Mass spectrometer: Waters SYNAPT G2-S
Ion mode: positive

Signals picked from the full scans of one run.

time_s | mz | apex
793 | 281.248 | 3.6e2
793 | 721.507 | 2.6e2
793 | 614.481 | 2.5e2
793 | 502.372 | 2.5e2
793 | 913.589 | 2.3e2
793 | 977.772 | 2.3e2
793 | 385.312 | 2.1e2
794 | 909.712 | 6.0e2
794 | 429.317 | 4.7e2
794 | 512.420 | 4.6e2
794 | 452.396 | 4.4e2
794 | 327.235 | 4.3e2
794 | 679.568 | 3.8e2
794 | 595.358 | 3.6e2
794 | 790.587 | 3.5e2
794 | 567.326 | 3.4e2
794 | 282.279 | 3.3e2
794 | 89.060 | 3.1e2
794 | 953.745 | 3.0e2
794 | 901.714 | 2.9e2
794 | 968.721 | 2.0e2
794 | 279.232 | 6.2e2
794 | 1031.360 | 5.5e2
794 | 443.338 | 4.9e2
794 | 622.340 | 4.2e2
794 | 963.793 | 5.3e2
794 | 787.588 | 5.0e2
794 | 151.097 | 4.9e2
794 | 467.368 | 4.7e2
794 | 655.550 | 4.6e2
794 | 684.578 | 4.3e2
794 | 385.293 | 4.3e2
794 | 760.575 | 4.0e2
794 | 319.284 | 3.3e2
794 | 716.555 | 2.6e2
794 | 739.625 | 2.6e2
794 | 413.269 | 4.7e2
794 | 761.588 | 3.4e2
794 | 904.756 | 3.4e2
794 | 580.531 | 3.1e2
